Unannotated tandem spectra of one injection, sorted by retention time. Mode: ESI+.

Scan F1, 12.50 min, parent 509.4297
strong (>30%): 356.172
medium (5-30%): 154.013 478.297
weak (<5%): 123.034 243.065 338.210 357.221 372.685 390.941 449.314 451.137 460.109 491.453 492.420

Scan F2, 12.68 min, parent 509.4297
strong (>30%): 356.219
medium (5-30%): 154.067 478.407 492.392
weak (<5%): 123.076 338.334 357.235 419.101 424.730 438.432 449.255 450.489 490.736 491.481

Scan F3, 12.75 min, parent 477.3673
strong (>30%): 459.253 460.278
medium (5-30%): 285.355 299.353 361.096 393.055 403.257 417.024 420.491 432.793 441.332 445.393
weak (<5%): 224.974 395.222

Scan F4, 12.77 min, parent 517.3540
strong (>30%): 330.999 432.789 499.301
medium (5-30%): 261.022 265.236 332.216 377.348 391.171 443.247 457.500 459.152 467.461 481.487 500.344

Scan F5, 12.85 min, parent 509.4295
strong (>30%): 356.236
medium (5-30%): 154.064 478.359 492.420
weak (<5%): 122.989 227.049 357.252 369.042 423.896 438.344 448.988 479.313 491.263 500.801

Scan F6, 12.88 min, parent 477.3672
strong (>30%): 417.133 459.271 460.255
medium (5-30%): 131.078 154.110 337.276 341.881 357.196 370.750 393.106 419.022 419.939 446.492 469.555

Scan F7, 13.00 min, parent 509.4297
strong (>30%): 356.274 478.386
medium (5-30%): 154.073 357.328 479.329 491.523 492.500
weak (<5%): 123.162 449.324 465.245 473.131 490.737

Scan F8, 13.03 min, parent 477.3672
strong (>30%): 372.393 391.677 459.524 460.419
medium (5-30%): 210.050 224.940 240.237 252.162 292.916 340.950 389.198 403.357 435.766 441.427

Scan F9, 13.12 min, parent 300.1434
strong (>30%): 182.209 264.954 283.230
medium (5-30%): 80.982 82.993 173.191 177.092 185.079 199.200 200.035 214.993 241.051 242.053 282.162

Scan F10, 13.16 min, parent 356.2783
strong (>30%): 123.102 140.074
medium (5-30%): 154.061 184.893 199.179 217.071 282.145 298.054 311.267 338.346 339.371
weak (<5%): 95.014 229.097 300.253

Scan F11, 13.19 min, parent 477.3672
strong (>30%): 356.820 441.269 459.390 460.256
medium (5-30%): 197.027 247.295 279.047 291.249 309.313 354.168 359.260 419.193 469.493 477.362

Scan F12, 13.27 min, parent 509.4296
strong (>30%): 356.194
medium (5-30%): 154.036 478.273 492.407
weak (<5%): 123.071 227.066 327.354 357.259 422.222 438.490 449.172 451.548 479.329 491.375

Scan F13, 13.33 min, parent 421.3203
strong (>30%): 127.033 128.080 275.254 276.141 277.137 294.191 295.173
medium (5-30%): 71.095 86.021 129.101 149.076 149.982 151.053 293.242

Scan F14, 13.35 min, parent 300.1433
strong (>30%): 109.148 240.092 282.206 283.178
medium (5-30%): 98.029 117.136 167.896 240.952 254.177 258.203 264.284 265.158 272.077
weak (<5%): 94.956

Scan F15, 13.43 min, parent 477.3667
strong (>30%): 337.145 441.445 459.276 460.180
medium (5-30%): 165.074 283.078 323.277 329.846 356.161 358.842 417.212 419.129 422.266 434.005

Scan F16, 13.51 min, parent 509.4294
strong (>30%): 154.054 356.197
medium (5-30%): 478.281
weak (<5%): 123.046 338.402 357.189 419.207 449.217 451.346 479.293 490.351 491.372 492.456

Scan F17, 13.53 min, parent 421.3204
strong (>30%): 85.092 127.087 128.038 275.122 276.063 277.060 294.135 295.083
medium (5-30%): 71.093 86.089 128.978 148.934 149.999 150.927

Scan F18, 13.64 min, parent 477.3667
strong (>30%): 337.260 419.188 459.417 460.315
medium (5-30%): 181.011 285.213 417.259 439.210 465.346
weak (<5%): 360.264 402.687 431.267 443.246 462.017

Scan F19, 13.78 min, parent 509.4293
strong (>30%): 154.006 356.188
medium (5-30%): 478.294
weak (<5%): 123.059 355.277 357.202 397.201 449.284 479.357 491.416 492.482

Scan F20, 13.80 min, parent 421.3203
strong (>30%): 85.073 126.995 128.035 148.893 149.968 275.237 276.122 277.093
medium (5-30%): 86.067 129.107 150.980 294.127 295.118 404.214

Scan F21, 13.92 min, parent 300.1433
strong (>30%): 182.126 240.212 257.255 283.289
medium (5-30%): 151.903 199.181 200.061 212.185 222.239 224.190 242.062 243.060 244.819 282.302

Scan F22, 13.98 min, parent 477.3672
strong (>30%): 337.199 460.319
medium (5-30%): 131.027 274.237 338.232 357.200 389.436 391.984 401.333 420.327 435.226 445.427 449.430 459.445

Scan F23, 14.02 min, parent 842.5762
strong (>30%): 485.103 722.687 757.759 783.218 784.761 824.718
medium (5-30%): 424.357 560.270 659.446 670.613 689.865 782.391 824.029 837.834

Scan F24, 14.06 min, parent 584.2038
strong (>30%): 237.079 238.080 239.076
medium (5-30%): 313.096
weak (<5%): 163.060 311.098 312.099 357.068

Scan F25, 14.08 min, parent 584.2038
strong (>30%): 535.085
medium (5-30%): 237.051 238.073 239.050 373.032 534.419
weak (<5%): 311.071 312.155 313.114 371.096 372.213 387.191 533.435

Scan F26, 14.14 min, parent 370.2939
strong (>30%): 123.038 154.062
medium (5-30%): 81.058 98.053 151.985 199.176 217.170 241.190 311.346 339.265
weak (<5%): 121.099 149.104 288.238 352.405

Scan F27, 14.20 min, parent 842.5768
strong (>30%): 697.369 724.329 762.321 783.337 784.306 806.492 824.433
medium (5-30%): 488.117 522.123 706.590 713.124 801.541 819.962 825.241

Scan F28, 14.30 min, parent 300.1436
strong (>30%): 282.148 283.123
medium (5-30%): 101.013 168.214 195.006 199.107 200.114 214.938 217.174 242.031 243.262 255.232 257.117 280.248

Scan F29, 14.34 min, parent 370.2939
strong (>30%): 123.002 154.064 199.175
medium (5-30%): 98.084 147.091 217.042 288.080 339.274
weak (<5%): 135.073 161.116 230.168 244.306 259.315 314.373

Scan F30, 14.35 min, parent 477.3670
strong (>30%): 337.176 459.552 460.310
medium (5-30%): 123.010 321.186 356.198 361.117 417.358 418.465 421.200 427.418 432.933 461.180 469.165

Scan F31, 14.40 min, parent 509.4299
strong (>30%): 356.265 478.372
medium (5-30%): 154.032 357.290
weak (<5%): 123.075 154.928 449.088 451.450 479.443 491.359 492.470

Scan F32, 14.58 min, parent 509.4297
strong (>30%): 356.239
medium (5-30%): 154.097 357.351 478.313
weak (<5%): 123.107 411.410 449.340 479.482 490.783 491.485 492.489 500.478

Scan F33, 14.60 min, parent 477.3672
strong (>30%): 337.064 459.245 460.202
medium (5-30%): 122.979 235.016 310.310 356.192 357.123 392.936 418.987 427.193 441.534 445.415 468.574

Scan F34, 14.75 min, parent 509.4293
strong (>30%): 356.191
medium (5-30%): 154.025 478.274
weak (<5%): 123.123 357.252 479.319 490.278 491.484 492.451

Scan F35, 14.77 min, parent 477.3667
strong (>30%): 310.367 337.194 459.418 460.250
medium (5-30%): 345.172 399.328 403.223 417.155 418.987 421.213 440.750 441.359 445.210 468.654

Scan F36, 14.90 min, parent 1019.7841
strong (>30%): 903.378 959.404 983.536
medium (5-30%): 649.438 671.381 733.061 879.527 934.583 956.328 961.432 981.615 982.250 984.738 1001.658

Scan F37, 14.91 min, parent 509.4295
strong (>30%): 356.270
medium (5-30%): 154.061 478.455
weak (<5%): 123.067 357.382 449.298 479.432 490.288 491.276 492.497

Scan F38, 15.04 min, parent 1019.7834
strong (>30%): 879.445 959.405 983.663 1001.734
medium (5-30%): 400.902 647.096 663.103 707.322 874.305 934.437 935.274 961.308 975.199 981.279

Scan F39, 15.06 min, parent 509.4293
strong (>30%): 356.303 478.394
medium (5-30%): 154.078 357.270
weak (<5%): 123.045 155.019 449.479 451.260 479.519 490.582 491.351 492.452

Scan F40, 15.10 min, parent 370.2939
strong (>30%): 123.035 154.125
medium (5-30%): 81.079 199.054 217.167 311.290 339.300
weak (<5%): 79.080 149.069 189.126 247.296 257.259 352.413 353.324

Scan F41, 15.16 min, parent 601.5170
strong (>30%): 263.208 265.221 319.231 601.512
medium (5-30%): 135.044 149.025 161.045 163.079 175.168 177.183 245.217 321.292 527.448 545.488

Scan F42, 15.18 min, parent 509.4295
strong (>30%): 356.242
medium (5-30%): 154.048 357.349 478.305 491.498
weak (<5%): 123.045 154.899 338.299 438.381 449.335 479.352 490.470 492.480

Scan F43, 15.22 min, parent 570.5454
strong (>30%): 225.120 272.255
medium (5-30%): 123.088 134.987 137.052 149.042 254.253 271.339 328.277 371.162 496.443 553.418
weak (<5%): 121.024 153.144

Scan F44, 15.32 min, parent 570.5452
strong (>30%): 225.111 272.251
medium (5-30%): 120.957 123.018 135.011 149.068 254.213 328.273 496.536 514.394 553.371
weak (<5%): 137.022 158.198 207.072

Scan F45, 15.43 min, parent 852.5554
strong (>30%): 282.944 570.489 592.464
medium (5-30%): 610.423
weak (<5%): 203.008 264.976 283.780 581.241 794.551 834.406

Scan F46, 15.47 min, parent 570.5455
strong (>30%): 225.140 272.263
medium (5-30%): 121.040 123.017 135.021 137.055 149.067 207.157 254.246 271.306 328.290 496.482 514.286
weak (<5%): 172.127

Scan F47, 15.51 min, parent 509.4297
strong (>30%): 356.288
medium (5-30%): 154.163 357.365 478.368
weak (<5%): 123.111 338.354 449.497 479.434 490.739 491.549 492.500

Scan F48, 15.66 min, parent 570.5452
strong (>30%): 225.264 272.299
medium (5-30%): 123.024 135.082 137.044 149.161 273.044 328.366 496.589
weak (<5%): 121.099 151.121 153.192 158.134 163.140

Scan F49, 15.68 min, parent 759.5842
strong (>30%): 184.073 640.453
medium (5-30%): 146.983 159.143 398.968 474.469 492.477 514.451 516.464 638.439 639.437 700.354 700.447 701.411

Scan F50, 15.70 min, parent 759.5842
strong (>30%): 697.514 699.558 700.454 701.540
medium (5-30%): 184.080 431.199 505.200 572.523 573.562 618.601 620.332 640.459 729.748 742.548

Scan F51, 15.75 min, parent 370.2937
strong (>30%): 123.033 154.100 370.290
medium (5-30%): 80.969 97.985 199.162 217.176 339.316
weak (<5%): 95.007 147.164 176.176 245.250 311.387 353.320

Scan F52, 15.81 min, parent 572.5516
strong (>30%): 225.144 226.184 272.277 273.299
medium (5-30%): 123.044 135.027 136.062 137.093 148.989 254.266 255.280 328.303 329.301 497.485

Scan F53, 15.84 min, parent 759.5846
strong (>30%): 263.304 282.168 570.560 574.603 654.626 699.413 701.458 741.694 742.471
medium (5-30%): 463.274 500.362 571.480 670.460 682.240

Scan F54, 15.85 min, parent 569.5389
strong (>30%): 225.167 272.254
medium (5-30%): 123.070 134.993 137.048 149.003 254.270 328.338 496.481
weak (<5%): 121.043 151.080 158.140 207.163 272.889

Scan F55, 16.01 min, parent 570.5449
strong (>30%): 225.116 272.243
medium (5-30%): 120.957 135.006 148.966 158.153 254.247 271.203 328.289 371.102 496.528 553.448
weak (<5%): 151.066 552.432

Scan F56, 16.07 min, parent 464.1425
strong (>30%): 343.015 361.026
medium (5-30%): 147.065 149.045 151.041 326.985 341.018 342.019 359.027 360.033 431.088
weak (<5%): 150.044 227.056 367.170

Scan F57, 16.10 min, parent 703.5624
strong (>30%): 184.032
medium (5-30%): 185.025 186.037 685.544
weak (<5%): 684.511

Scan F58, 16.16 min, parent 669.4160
strong (>30%): 611.398
medium (5-30%): 283.319 445.341 509.568 528.529 531.478 543.591 544.401 545.424 570.360 579.247 620.354 651.549 652.521

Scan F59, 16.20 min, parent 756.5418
strong (>30%): 184.073
medium (5-30%): 185.077 186.077
weak (<5%): 125.000

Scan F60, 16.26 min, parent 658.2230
strong (>30%): 237.079 238.079 239.075
medium (5-30%): 163.060 311.098
weak (<5%): 165.057 181.071 281.051 312.098 313.095

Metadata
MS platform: LTQ Velos ETD
Method: LC-MS/MS lipidomics positive mode
Run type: pooled QC
Title: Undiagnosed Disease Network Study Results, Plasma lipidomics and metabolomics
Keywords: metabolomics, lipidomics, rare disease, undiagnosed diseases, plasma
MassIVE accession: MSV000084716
